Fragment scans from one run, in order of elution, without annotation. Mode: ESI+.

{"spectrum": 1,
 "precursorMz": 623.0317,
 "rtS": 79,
 "m_z": [331.945,393.964,413.971,415.967,455.983,475.990,477.985,540.004,558.015,623.032],
 "int": [0.12,0.25,0.15,0.14,0.21,0.24,0.38,1.00,0.33,0.94]}

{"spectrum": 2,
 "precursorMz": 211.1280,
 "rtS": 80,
 "m_z": [70.035,86.069,98.034,114.067,123.001,135.001,138.106,154.053,183.131,211.127],
 "int": [0.72,0.22,0.42,0.32,0.25,0.21,0.67,1.00,0.22,0.86]}

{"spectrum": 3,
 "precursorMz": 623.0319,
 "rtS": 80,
 "m_z": [331.944,393.964,413.971,415.967,455.983,475.989,477.986,540.004,558.015,623.031],
 "int": [0.14,0.27,0.15,0.14,0.21,0.25,0.39,1.00,0.33,0.95]}

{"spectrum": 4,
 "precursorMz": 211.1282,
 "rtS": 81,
 "m_z": [70.036,72.015,98.034,114.067,122.999,138.105,154.053,155.132,183.130,211.127],
 "int": [0.70,0.22,0.52,0.69,0.23,0.89,1.00,0.20,0.57,0.63]}

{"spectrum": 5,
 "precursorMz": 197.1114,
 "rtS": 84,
 "m_z": [70.036,98.033,98.950,116.963,124.090,132.936,150.948,154.053,169.114,197.111],
 "int": [0.44,0.46,0.50,0.23,0.41,0.34,0.40,1.00,0.24,0.26]}

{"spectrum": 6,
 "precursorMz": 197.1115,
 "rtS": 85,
 "m_z": [70.036,98.034,98.949,124.089,132.935,150.949,153.045,154.053,169.113,197.111],
 "int": [0.27,0.28,0.29,0.42,0.18,0.28,0.20,1.00,0.26,0.27]}

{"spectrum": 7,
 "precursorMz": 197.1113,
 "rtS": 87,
 "m_z": [70.036,72.052,98.034,98.950,124.089,132.935,150.948,154.053,169.115,197.111],
 "int": [0.76,0.32,0.42,0.52,0.35,0.48,0.37,1.00,0.40,0.27]}

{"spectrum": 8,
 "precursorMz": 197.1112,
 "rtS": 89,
 "m_z": [70.035,98.034,98.950,124.089,124.995,132.936,150.948,154.053,169.113,197.110],
 "int": [0.45,0.53,0.28,0.51,0.26,0.43,0.31,1.00,0.18,0.34]}

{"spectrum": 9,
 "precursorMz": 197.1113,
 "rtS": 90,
 "m_z": [70.036,98.033,98.950,116.962,124.089,132.935,150.948,154.053,169.115,197.111],
 "int": [0.43,0.26,0.52,0.26,0.56,0.31,0.44,1.00,0.38,0.25]}

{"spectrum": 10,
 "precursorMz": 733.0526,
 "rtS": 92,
 "m_z": [130.979,148.991,167.003,377.009,386.014,397.022,602.022,622.029,623.030,644.011],
 "int": [0.40,0.31,0.15,0.63,0.16,0.05,0.11,1.00,0.17,0.41]}

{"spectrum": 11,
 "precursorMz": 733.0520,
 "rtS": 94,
 "m_z": [130.979,148.992,167.004,377.009,386.014,397.019,602.024,622.028,623.030,644.010],
 "int": [0.45,0.36,0.12,0.58,0.17,0.06,0.11,1.00,0.17,0.51]}

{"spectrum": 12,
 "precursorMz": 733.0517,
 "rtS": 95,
 "m_z": [130.979,148.991,167.003,377.009,386.013,397.021,602.023,622.028,623.031,644.011],
 "int": [0.45,0.31,0.21,0.57,0.15,0.08,0.12,1.00,0.16,0.52]}

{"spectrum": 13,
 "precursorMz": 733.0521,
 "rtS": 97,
 "m_z": [130.979,148.991,167.003,377.009,386.015,397.022,602.022,622.030,623.034,644.010],
 "int": [0.41,0.31,0.18,0.63,0.16,0.07,0.16,1.00,0.15,0.48]}

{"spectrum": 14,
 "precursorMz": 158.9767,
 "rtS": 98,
 "m_z": [74.981,82.953,83.988,92.994,98.950,112.004,116.962,130.043,130.980,148.991],
 "int": [0.12,0.28,0.33,1.00,0.34,0.46,0.26,0.20,0.27,0.14]}

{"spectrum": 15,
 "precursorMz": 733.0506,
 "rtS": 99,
 "m_z": [130.979,148.991,167.003,377.009,386.015,602.021,622.028,623.031,644.012,645.013],
 "int": [0.36,0.27,0.16,0.54,0.12,0.12,1.00,0.09,0.35,0.05]}

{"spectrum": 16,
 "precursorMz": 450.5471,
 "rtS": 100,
 "m_z": [112.967,130.979,148.991,167.004,168.997,185.016,187.010,205.022,209.018,223.035],
 "int": [0.20,1.00,0.66,0.39,0.11,0.09,0.25,0.84,0.17,0.30]}

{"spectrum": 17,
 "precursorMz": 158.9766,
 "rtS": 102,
 "m_z": [82.952,83.988,92.994,98.949,98.994,112.004,112.967,116.962,130.040,130.979],
 "int": [0.38,0.31,1.00,0.47,0.18,0.29,0.27,0.23,0.16,0.41]}

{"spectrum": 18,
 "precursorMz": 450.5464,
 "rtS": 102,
 "m_z": [112.968,130.979,148.992,167.002,187.012,188.014,191.003,197.978,205.021,223.033],
 "int": [0.11,1.00,0.59,0.30,0.45,0.09,0.18,0.09,0.66,0.44]}

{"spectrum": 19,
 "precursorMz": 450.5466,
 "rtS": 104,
 "m_z": [130.979,148.991,167.003,187.008,205.022,209.015,223.033,377.005],
 "int": [1.00,0.44,0.21,0.34,0.60,0.10,0.54,0.12]}

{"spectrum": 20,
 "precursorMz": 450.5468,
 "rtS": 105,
 "m_z": [98.950,112.968,130.980,148.992,150.990,167.002,187.010,205.022,223.033],
 "int": [0.07,0.19,1.00,0.58,0.09,0.24,0.49,0.35,0.33]}

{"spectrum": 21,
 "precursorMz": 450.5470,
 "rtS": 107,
 "m_z": [112.967,130.979,148.991,167.003,187.009,191.006,205.021,209.016,223.033,386.014],
 "int": [0.07,1.00,0.63,0.53,0.33,0.07,0.82,0.12,0.21,0.09]}

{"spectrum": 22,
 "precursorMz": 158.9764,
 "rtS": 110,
 "m_z": [82.952,83.988,92.994,98.949,112.003,112.967,116.961,130.043,130.979,148.990],
 "int": [0.28,0.25,1.00,0.49,0.31,0.33,0.28,0.15,0.15,0.15]}

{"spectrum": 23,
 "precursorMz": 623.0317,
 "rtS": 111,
 "m_z": [331.945,393.964,413.972,415.966,455.983,475.990,477.985,540.004,558.016,623.032],
 "int": [0.13,0.26,0.16,0.15,0.22,0.24,0.42,1.00,0.34,0.92]}

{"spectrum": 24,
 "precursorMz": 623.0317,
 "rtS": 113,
 "m_z": [331.945,393.964,413.971,415.966,455.983,475.991,477.986,540.004,558.015,623.032],
 "int": [0.13,0.27,0.16,0.16,0.21,0.26,0.39,1.00,0.35,0.94]}

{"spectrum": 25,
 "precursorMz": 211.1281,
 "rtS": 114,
 "m_z": [70.036,86.069,98.034,114.067,123.001,138.106,154.054,155.134,183.131,211.127],
 "int": [0.70,0.17,0.35,0.21,0.21,0.73,1.00,0.16,0.30,0.57]}

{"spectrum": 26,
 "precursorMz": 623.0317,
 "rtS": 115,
 "m_z": [331.944,393.964,413.972,415.966,455.983,475.990,477.985,540.004,558.015,623.031],
 "int": [0.14,0.26,0.14,0.14,0.21,0.24,0.38,1.00,0.32,0.90]}

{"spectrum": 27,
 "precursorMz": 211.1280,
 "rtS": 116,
 "m_z": [70.036,86.069,98.035,114.067,123.000,127.062,138.106,154.053,183.131,211.128],
 "int": [0.58,0.24,0.57,0.45,0.23,0.19,0.71,1.00,0.35,0.80]}

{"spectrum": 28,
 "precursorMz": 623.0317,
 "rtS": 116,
 "m_z": [331.945,393.964,413.971,415.966,455.983,475.990,477.985,540.004,558.015,623.032],
 "int": [0.13,0.25,0.16,0.14,0.23,0.23,0.39,1.00,0.33,0.97]}

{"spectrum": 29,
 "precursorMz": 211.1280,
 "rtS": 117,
 "m_z": [70.036,86.069,98.035,114.067,123.001,138.106,154.053,155.133,183.131,211.128],
 "int": [0.44,0.16,0.28,0.32,0.18,0.72,1.00,0.13,0.21,0.54]}

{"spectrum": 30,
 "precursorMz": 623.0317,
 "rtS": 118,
 "m_z": [331.944,393.964,413.971,415.967,455.983,475.989,477.985,540.004,558.015,623.032],
 "int": [0.14,0.26,0.15,0.15,0.21,0.25,0.39,1.00,0.34,0.90]}

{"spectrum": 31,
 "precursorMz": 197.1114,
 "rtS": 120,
 "m_z": [70.036,98.034,98.949,116.962,124.088,124.995,132.936,150.949,154.053,197.111],
 "int": [0.33,0.40,0.34,0.20,0.42,0.19,0.35,0.37,1.00,0.27]}

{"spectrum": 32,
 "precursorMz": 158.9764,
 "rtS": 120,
 "m_z": [82.953,83.987,92.994,98.950,112.003,112.967,116.961,130.041,130.980,148.990],
 "int": [0.19,0.45,1.00,0.67,0.40,0.26,0.19,0.16,0.41,0.16]}

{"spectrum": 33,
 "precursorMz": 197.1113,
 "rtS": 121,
 "m_z": [70.036,98.033,98.949,124.090,132.935,141.117,150.947,154.054,169.113,197.110],
 "int": [0.36,0.37,0.32,0.38,0.40,0.20,0.36,1.00,0.38,0.33]}

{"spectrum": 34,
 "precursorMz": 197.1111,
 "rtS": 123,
 "m_z": [70.035,98.034,98.949,124.089,124.996,132.936,150.948,153.045,154.053,197.111],
 "int": [0.40,0.39,0.26,0.29,0.28,0.25,0.34,0.19,1.00,0.24]}

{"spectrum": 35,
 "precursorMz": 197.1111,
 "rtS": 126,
 "m_z": [70.036,98.034,98.950,124.089,132.935,141.117,150.949,153.046,154.053,169.114],
 "int": [0.36,0.32,0.41,0.37,0.29,0.16,0.39,0.24,1.00,0.40]}

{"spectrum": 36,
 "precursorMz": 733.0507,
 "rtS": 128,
 "m_z": [130.979,148.991,167.004,377.009,386.014,602.023,622.029,623.030,641.004,644.010],
 "int": [0.35,0.30,0.13,0.44,0.12,0.10,1.00,0.13,0.05,0.31]}

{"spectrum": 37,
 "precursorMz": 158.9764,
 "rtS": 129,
 "m_z": [82.953,83.987,92.993,98.950,98.995,112.003,112.967,116.962,121.011,130.980],
 "int": [0.18,0.22,1.00,0.21,0.10,0.12,0.11,0.18,0.10,0.17]}

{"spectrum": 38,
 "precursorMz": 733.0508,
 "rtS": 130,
 "m_z": [130.979,148.992,167.004,377.009,386.014,602.019,622.029,623.031,644.011,697.993],
 "int": [0.38,0.33,0.11,0.55,0.15,0.10,1.00,0.15,0.39,0.06]}

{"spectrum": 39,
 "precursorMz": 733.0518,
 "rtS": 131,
 "m_z": [130.979,148.992,167.003,377.009,386.014,602.022,622.028,623.031,641.006,644.010],
 "int": [0.33,0.29,0.15,0.47,0.13,0.13,1.00,0.16,0.06,0.34]}

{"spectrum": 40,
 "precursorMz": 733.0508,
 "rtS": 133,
 "m_z": [130.979,148.991,167.003,377.010,386.016,397.020,602.025,622.029,623.032,644.011],
 "int": [0.37,0.24,0.15,0.60,0.15,0.07,0.12,1.00,0.15,0.35]}

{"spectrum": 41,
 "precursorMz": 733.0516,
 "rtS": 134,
 "m_z": [130.979,148.991,167.003,377.009,386.015,397.021,602.020,622.028,623.032,644.010],
 "int": [0.41,0.27,0.15,0.53,0.12,0.05,0.09,1.00,0.13,0.36]}

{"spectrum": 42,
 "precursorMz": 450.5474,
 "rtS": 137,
 "m_z": [98.950,112.968,118.977,130.979,148.991,167.002,187.009,205.023,223.032,405.018],
 "int": [0.09,0.09,0.08,1.00,0.81,0.24,0.30,0.75,0.42,0.08]}

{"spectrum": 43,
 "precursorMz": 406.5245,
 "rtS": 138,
 "m_z": [130.980,148.992,164.965,197.111,211.127,308.985,317.137,329.135,345.129,393.964],
 "int": [0.39,0.69,0.89,1.00,0.98,0.26,0.89,0.52,0.40,0.28]}

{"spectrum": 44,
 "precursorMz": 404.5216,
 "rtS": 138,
 "m_z": [130.979,146.952,148.991,164.965,167.004,191.006,197.110,209.017,211.128,317.136],
 "int": [0.61,0.39,0.87,0.99,0.64,0.41,0.75,0.36,1.00,0.75]}

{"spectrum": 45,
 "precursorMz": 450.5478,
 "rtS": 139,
 "m_z": [130.979,131.986,148.992,150.986,167.005,187.009,205.021,223.035,359.012,393.965],
 "int": [0.77,0.08,0.59,0.10,0.32,0.47,1.00,0.39,0.09,0.12]}

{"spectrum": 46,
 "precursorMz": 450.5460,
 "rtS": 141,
 "m_z": [98.948,112.966,130.979,148.991,167.004,187.011,205.022,223.034,345.127,377.016],
 "int": [0.17,0.22,1.00,0.58,0.38,0.89,0.88,0.87,0.12,0.17]}

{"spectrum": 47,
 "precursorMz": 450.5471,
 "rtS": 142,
 "m_z": [98.950,112.967,130.979,148.991,167.002,187.011,191.003,205.022,223.034,295.025],
 "int": [0.11,0.14,1.00,0.96,0.37,0.46,0.14,0.88,0.56,0.09]}

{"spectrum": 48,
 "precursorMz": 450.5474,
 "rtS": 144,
 "m_z": [112.966,130.979,148.991,167.003,187.011,191.005,205.022,209.016,223.033,253.024],
 "int": [0.12,1.00,0.83,0.63,0.72,0.15,0.96,0.15,0.68,0.10]}

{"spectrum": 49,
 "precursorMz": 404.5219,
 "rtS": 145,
 "m_z": [130.978,146.951,148.991,164.964,167.002,191.006,209.017,211.127,317.139,329.140],
 "int": [0.38,0.18,0.71,0.74,0.20,0.21,0.28,1.00,0.26,0.17]}

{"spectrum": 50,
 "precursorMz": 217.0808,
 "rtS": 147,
 "m_z": [92.994,98.949,116.962,121.010,130.979,132.935,134.975,150.948,187.105,211.128],
 "int": [0.27,1.00,0.21,0.11,0.21,0.25,0.14,0.36,0.10,0.16]}

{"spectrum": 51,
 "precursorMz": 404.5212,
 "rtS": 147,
 "m_z": [116.942,130.978,146.949,148.991,164.965,167.004,191.007,194.105,211.129,329.134],
 "int": [0.22,0.43,0.17,0.37,1.00,0.31,0.19,0.21,0.35,0.28]}

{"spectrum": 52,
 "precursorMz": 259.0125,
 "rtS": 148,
 "m_z": [98.949,116.963,124.997,130.980,134.975,136.997,148.992,159.003,167.005,177.014],
 "int": [1.00,0.44,0.20,0.84,0.13,0.15,0.57,0.13,0.26,0.27]}

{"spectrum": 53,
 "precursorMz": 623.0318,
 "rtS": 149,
 "m_z": [331.945,393.964,413.971,415.967,455.983,475.990,477.985,540.004,558.015,623.031],
 "int": [0.14,0.26,0.17,0.15,0.22,0.25,0.42,1.00,0.34,0.91]}

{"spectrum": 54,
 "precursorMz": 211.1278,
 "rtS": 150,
 "m_z": [70.036,72.017,86.070,98.034,114.067,123.001,138.105,154.053,183.131,211.127],
 "int": [0.73,0.15,0.25,0.62,0.27,0.26,0.74,1.00,0.32,0.62]}

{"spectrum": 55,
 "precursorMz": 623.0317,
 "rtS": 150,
 "m_z": [331.944,393.964,413.971,415.966,455.983,475.990,477.985,540.004,558.015,623.031],
 "int": [0.15,0.26,0.16,0.14,0.22,0.25,0.40,1.00,0.35,0.91]}

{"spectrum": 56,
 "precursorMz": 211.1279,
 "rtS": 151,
 "m_z": [70.036,86.070,98.034,114.067,138.105,153.045,154.053,155.135,183.131,211.128],
 "int": [1.00,0.19,0.58,0.61,0.98,0.28,0.93,0.16,0.43,0.87]}

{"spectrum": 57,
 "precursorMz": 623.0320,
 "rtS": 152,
 "m_z": [331.945,393.964,413.971,415.967,455.983,475.990,477.986,540.004,558.015,623.031],
 "int": [0.13,0.26,0.15,0.14,0.21,0.24,0.40,1.00,0.33,0.86]}

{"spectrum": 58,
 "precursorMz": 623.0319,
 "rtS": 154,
 "m_z": [331.945,393.964,413.970,415.966,455.984,475.990,477.986,540.004,558.015,623.032],
 "int": [0.13,0.24,0.17,0.14,0.20,0.25,0.38,1.00,0.32,0.93]}

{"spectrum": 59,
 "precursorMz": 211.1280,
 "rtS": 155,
 "m_z": [70.036,86.069,98.034,114.067,123.000,138.105,153.045,154.052,183.132,211.128],
 "int": [0.72,0.32,0.42,0.37,0.16,0.97,0.18,1.00,0.23,0.84]}

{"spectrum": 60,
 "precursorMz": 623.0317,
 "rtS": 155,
 "m_z": [331.944,393.964,413.971,415.966,455.983,475.990,477.986,540.004,558.015,623.031],
 "int": [0.14,0.25,0.17,0.14,0.21,0.25,0.40,1.00,0.33,0.91]}

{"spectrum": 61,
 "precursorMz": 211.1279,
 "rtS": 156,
 "m_z": [70.036,86.068,98.034,114.067,123.001,138.106,154.054,155.135,183.131,211.127],
 "int": [0.61,0.34,0.73,0.68,0.21,0.94,1.00,0.27,0.51,0.90]}

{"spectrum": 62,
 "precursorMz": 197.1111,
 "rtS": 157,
 "m_z": [70.036,72.052,98.034,98.949,124.089,124.996,150.948,153.044,154.053,197.112],
 "int": [0.71,0.28,0.44,0.48,0.57,0.26,0.35,0.21,1.00,0.24]}

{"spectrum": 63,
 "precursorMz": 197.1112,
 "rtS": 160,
 "m_z": [70.036,98.034,98.949,124.089,124.996,132.936,153.045,154.053,169.114,197.110],
 "int": [0.64,0.50,0.34,0.63,0.26,0.33,0.26,1.00,0.29,0.23]}

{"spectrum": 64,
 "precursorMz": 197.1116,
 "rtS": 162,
 "m_z": [70.036,98.033,98.950,124.089,124.995,132.935,150.948,153.046,154.053,169.113],
 "int": [0.58,0.46,0.35,0.33,0.31,0.34,0.47,0.24,1.00,0.31]}

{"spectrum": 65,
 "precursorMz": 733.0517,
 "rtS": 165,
 "m_z": [130.979,148.991,167.003,377.009,386.014,397.022,602.022,622.029,623.033,644.009],
 "int": [0.34,0.31,0.18,0.54,0.15,0.05,0.11,1.00,0.13,0.25]}

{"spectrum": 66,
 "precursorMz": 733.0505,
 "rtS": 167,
 "m_z": [130.979,148.991,167.002,377.009,386.015,397.021,602.020,622.029,623.030,644.010],
 "int": [0.39,0.33,0.16,0.63,0.16,0.05,0.12,1.00,0.15,0.29]}

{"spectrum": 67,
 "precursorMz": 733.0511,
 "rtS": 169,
 "m_z": [130.979,148.991,167.004,377.009,386.014,397.025,602.023,622.029,623.033,644.010],
 "int": [0.36,0.30,0.16,0.56,0.13,0.06,0.10,1.00,0.12,0.25]}

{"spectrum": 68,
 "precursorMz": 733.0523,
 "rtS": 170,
 "m_z": [130.979,148.991,167.004,377.009,386.015,397.022,602.022,622.029,623.030,644.011],
 "int": [0.32,0.33,0.18,0.54,0.16,0.05,0.12,1.00,0.15,0.27]}

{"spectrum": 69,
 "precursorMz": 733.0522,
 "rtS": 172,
 "m_z": [130.979,148.991,167.003,377.009,386.014,397.020,602.023,622.028,623.033,644.012],
 "int": [0.38,0.36,0.15,0.58,0.18,0.05,0.12,1.00,0.16,0.31]}

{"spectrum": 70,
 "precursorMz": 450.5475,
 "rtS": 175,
 "m_z": [116.961,130.979,148.992,156.996,167.003,187.009,205.022,206.024,209.020,223.034],
 "int": [0.10,1.00,0.74,0.10,0.37,0.43,0.79,0.17,0.08,0.50]}

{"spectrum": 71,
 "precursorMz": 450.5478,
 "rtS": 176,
 "m_z": [70.037,112.966,130.979,148.991,167.002,187.010,205.021,206.023,223.033,377.014],
 "int": [0.09,0.22,0.93,0.68,0.45,0.45,1.00,0.13,0.45,0.09]}

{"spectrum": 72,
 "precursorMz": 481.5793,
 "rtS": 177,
 "m_z": [130.979,148.992,167.002,169.004,191.009,205.022,209.015,308.982,312.897],
 "int": [1.00,0.63,0.62,0.22,0.19,0.40,0.37,0.21,0.22]}

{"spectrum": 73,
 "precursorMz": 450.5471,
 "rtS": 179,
 "m_z": [112.967,130.978,148.991,167.003,187.011,205.022,206.024,223.034,224.039],
 "int": [0.08,1.00,0.63,0.37,0.48,0.77,0.08,0.45,0.08]}

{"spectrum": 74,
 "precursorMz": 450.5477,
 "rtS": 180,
 "m_z": [112.967,116.961,129.078,130.979,148.991,167.005,169.001,187.010,205.021,223.032],
 "int": [0.14,0.16,0.15,1.00,0.77,0.41,0.15,0.72,0.64,0.51]}

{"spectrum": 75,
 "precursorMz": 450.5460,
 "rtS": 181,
 "m_z": [98.951,112.968,130.979,148.991,150.989,167.004,187.009,205.022,223.034,298.190],
 "int": [0.14,0.15,1.00,0.74,0.19,0.59,0.75,0.90,0.76,0.16]}

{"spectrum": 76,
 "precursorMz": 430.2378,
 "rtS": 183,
 "m_z": [99.019,115.015,123.094,130.982,159.046,216.107,217.111,223.035,242.125,430.241],
 "int": [0.10,0.19,0.23,0.07,0.40,1.00,0.15,0.09,0.08,0.06]}

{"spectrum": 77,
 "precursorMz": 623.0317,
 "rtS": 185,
 "m_z": [331.944,393.964,413.971,415.966,455.982,475.990,477.985,540.004,558.015,623.031],
 "int": [0.13,0.24,0.15,0.15,0.21,0.24,0.39,1.00,0.34,0.93]}

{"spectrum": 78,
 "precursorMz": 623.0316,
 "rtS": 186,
 "m_z": [331.944,393.964,413.970,415.967,455.983,475.990,477.985,540.003,558.014,623.031],
 "int": [0.13,0.25,0.16,0.15,0.20,0.23,0.38,1.00,0.34,0.93]}

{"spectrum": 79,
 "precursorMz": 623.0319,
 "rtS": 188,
 "m_z": [331.945,393.964,413.971,415.967,455.983,475.991,477.985,540.004,558.015,623.032],
 "int": [0.13,0.24,0.15,0.14,0.20,0.23,0.39,1.00,0.32,0.91]}

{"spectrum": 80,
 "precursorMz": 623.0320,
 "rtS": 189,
 "m_z": [331.945,393.964,413.971,415.966,455.983,475.990,477.986,540.004,558.015,623.032],
 "int": [0.13,0.25,0.15,0.13,0.21,0.24,0.38,1.00,0.32,0.89]}

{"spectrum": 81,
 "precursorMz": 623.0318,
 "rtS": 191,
 "m_z": [331.945,393.964,413.971,415.966,455.982,475.989,477.985,540.004,558.015,623.031],
 "int": [0.13,0.25,0.16,0.15,0.22,0.25,0.41,1.00,0.33,0.95]}

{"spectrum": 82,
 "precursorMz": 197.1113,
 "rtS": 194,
 "m_z": [70.036,98.034,98.949,124.089,124.996,132.935,141.117,154.053,169.116,197.112],
 "int": [0.56,0.44,0.32,0.35,0.17,0.16,0.17,1.00,0.24,0.17]}

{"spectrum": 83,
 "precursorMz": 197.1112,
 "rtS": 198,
 "m_z": [70.035,98.034,98.949,124.089,124.996,141.116,153.045,154.052,169.114,197.110],
 "int": [0.36,0.48,0.22,0.36,0.19,0.16,0.25,1.00,0.19,0.20]}

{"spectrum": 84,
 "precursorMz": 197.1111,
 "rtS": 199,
 "m_z": [70.036,72.052,98.034,98.949,124.089,124.995,132.937,150.950,154.054,197.112],
 "int": [0.68,0.23,0.53,0.31,0.34,0.22,0.25,0.23,1.00,0.27]}

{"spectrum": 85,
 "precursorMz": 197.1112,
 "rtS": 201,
 "m_z": [70.036,98.034,98.949,100.049,124.089,124.996,132.937,150.947,154.053,197.111],
 "int": [0.72,0.49,0.35,0.19,0.43,0.23,0.24,0.19,1.00,0.27]}

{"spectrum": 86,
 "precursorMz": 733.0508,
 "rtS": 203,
 "m_z": [130.979,148.991,167.004,377.009,386.014,602.021,622.029,623.034,644.009],
 "int": [0.43,0.28,0.16,0.61,0.13,0.11,1.00,0.14,0.37]}

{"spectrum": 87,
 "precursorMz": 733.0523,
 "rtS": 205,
 "m_z": [115.012,130.979,148.991,167.004,377.010,386.014,602.021,622.028,623.033,644.011],
 "int": [0.05,0.41,0.35,0.14,0.48,0.15,0.14,1.00,0.15,0.35]}

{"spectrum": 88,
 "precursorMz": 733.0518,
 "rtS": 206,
 "m_z": [130.979,148.991,167.004,377.009,386.016,397.024,602.022,622.028,623.029,644.010],
 "int": [0.39,0.36,0.18,0.53,0.14,0.06,0.08,1.00,0.12,0.40]}

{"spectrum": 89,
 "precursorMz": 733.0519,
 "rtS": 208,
 "m_z": [130.979,148.992,167.003,377.010,386.014,397.020,602.021,622.029,623.033,644.009],
 "int": [0.50,0.28,0.16,0.56,0.10,0.06,0.12,1.00,0.19,0.31]}

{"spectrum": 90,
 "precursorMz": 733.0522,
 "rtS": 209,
 "m_z": [130.979,148.992,167.003,377.008,386.014,602.019,622.029,623.032,641.006,644.009],
 "int": [0.35,0.31,0.18,0.53,0.15,0.10,1.00,0.16,0.06,0.37]}

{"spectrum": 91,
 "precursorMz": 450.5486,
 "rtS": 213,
 "m_z": [110.048,120.054,130.980,148.991,150.988,167.003,187.010,205.022,223.033,377.009],
 "int": [0.10,0.18,0.83,0.81,0.11,0.44,1.00,0.65,0.72,0.10]}

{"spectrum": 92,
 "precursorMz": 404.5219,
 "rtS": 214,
 "m_z": [130.978,134.952,148.991,164.964,166.963,167.003,187.010,187.983,211.129,393.965],
 "int": [0.63,0.13,0.32,1.00,0.14,0.30,0.22,0.14,0.46,0.14]}

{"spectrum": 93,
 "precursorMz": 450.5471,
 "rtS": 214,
 "m_z": [98.950,112.967,130.979,148.991,167.003,169.000,187.010,205.023,206.028,223.032],
 "int": [0.11,0.12,0.87,0.80,0.26,0.14,0.77,1.00,0.16,0.60]}

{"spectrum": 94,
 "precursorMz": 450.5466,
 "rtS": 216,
 "m_z": [98.948,129.082,130.979,148.990,167.002,187.010,205.020,223.033,306.988,393.966],
 "int": [0.12,0.12,1.00,0.65,0.27,0.80,0.83,0.43,0.12,0.14]}

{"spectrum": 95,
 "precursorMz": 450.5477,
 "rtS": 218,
 "m_z": [112.967,130.979,148.990,149.992,167.003,187.009,205.023,223.031,303.109,377.011],
 "int": [0.15,0.60,0.82,0.09,0.44,1.00,0.50,0.44,0.09,0.12]}

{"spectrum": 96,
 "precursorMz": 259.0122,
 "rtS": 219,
 "m_z": [98.949,110.044,112.966,116.963,130.980,148.991,159.000,167.004,177.016,184.970],
 "int": [0.41,0.08,0.15,0.11,0.86,1.00,0.09,0.41,0.12,0.10]}

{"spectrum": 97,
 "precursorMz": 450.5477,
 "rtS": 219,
 "m_z": [112.968,130.978,148.991,167.003,168.997,187.010,191.005,205.022,207.042,223.034],
 "int": [0.10,0.66,0.77,0.23,0.10,0.58,0.09,1.00,0.08,0.61]}

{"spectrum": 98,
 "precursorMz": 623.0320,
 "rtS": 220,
 "m_z": [331.945,393.964,413.972,415.966,455.983,475.990,477.985,540.004,558.015,623.032],
 "int": [0.14,0.27,0.17,0.15,0.22,0.24,0.40,1.00,0.35,0.90]}

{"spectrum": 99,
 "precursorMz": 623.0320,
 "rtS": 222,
 "m_z": [331.944,393.964,413.971,415.966,455.983,475.990,477.986,540.004,558.015,623.032],
 "int": [0.13,0.23,0.16,0.14,0.21,0.24,0.38,1.00,0.32,0.96]}

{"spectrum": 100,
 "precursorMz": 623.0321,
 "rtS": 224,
 "m_z": [331.945,393.964,413.971,415.966,455.982,475.990,477.986,540.004,558.015,623.032],
 "int": [0.15,0.26,0.16,0.15,0.21,0.25,0.40,1.00,0.34,0.92]}

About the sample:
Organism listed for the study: Skin microbe isolates
MS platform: impact HD
Study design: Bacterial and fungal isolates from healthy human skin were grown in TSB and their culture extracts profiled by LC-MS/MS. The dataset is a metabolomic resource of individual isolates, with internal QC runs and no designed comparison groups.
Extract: SPE HLB, 100% MeOH elution
Material: culture extract of skin isolate
Setting: human skin isolate
Medium: TSB
Study: Human Skin Microbiome Isolates
Keywords: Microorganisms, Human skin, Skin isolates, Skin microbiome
